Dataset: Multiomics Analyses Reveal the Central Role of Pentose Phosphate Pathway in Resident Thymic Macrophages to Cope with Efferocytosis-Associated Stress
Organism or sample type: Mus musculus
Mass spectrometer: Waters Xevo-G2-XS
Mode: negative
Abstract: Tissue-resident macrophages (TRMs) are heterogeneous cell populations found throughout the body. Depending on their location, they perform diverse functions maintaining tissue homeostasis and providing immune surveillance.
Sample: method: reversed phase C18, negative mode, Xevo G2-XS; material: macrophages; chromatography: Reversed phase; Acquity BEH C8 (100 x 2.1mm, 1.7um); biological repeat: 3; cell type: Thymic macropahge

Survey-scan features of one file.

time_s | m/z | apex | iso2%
105 | 232.938 | 2.5e3 | -
106 | 254.918 | 1.4e3 | -
107 | 177.903 | 2.8e3 | -
112 | 130.087 | 8.3e3 | -
132 | 180.840 | 1.7e3 | -
156 | 99.926 | 2.1e3 | -
161 | 194.906 | 2.7e4 | -
161 | 116.929 | 1.5e4 | -
161 | 149.995 | 2.4e3 | -
163 | 195.906 | 3.7e3 | -
163 | 177.903 | 3.0e3 | -
164 | 281.121 | 1.0e5 | -
171 | 171.139 | 2.3e3 | -
171 | 95.980 | 2.3e3 | -
175 | 99.926 | 2.1e3 | -
175 | 96.977 | 2.0e3 | -
177 | 176.843 | 3.4e3 | -
182 | 171.139 | 1.1e5 | -
191 | 180.840 | 3.0e3 | -
192 | 185.154 | 2.1e4 | -
193 | 178.842 | 6.8e3 | -
194 | 96.978 | 2.2e3 | -
196 | 149.994 | 2.7e3 | -
202 | 199.170 | 2.1e5 | -
205 | 269.212 | 4.6e3 | -
211 | 225.186 | 3.5e4 | -
211 | 176.844 | 3.9e3 | -
212 | 213.186 | 2.1e4 | -
213 | 297.243 | 5.4e3 | -
216 | 96.978 | 2.2e3 | -
222 | 227.201 | 6.2e5 | -
222 | 149.995 | 4.4e3 | -
228 | 297.152 | 1.6e5 | -
231 | 265.148 | 1.1e6 | -
232 | 253.217 | 3.7e5 | -
234 | 241.217 | 1.8e5 | -
238 | 311.168 | 5.3e5 | -
238 | 281.247 | 1.2e4 | -
239 | 178.842 | 6.0e3 | -
245 | 256.235 | 1.3e6 | -
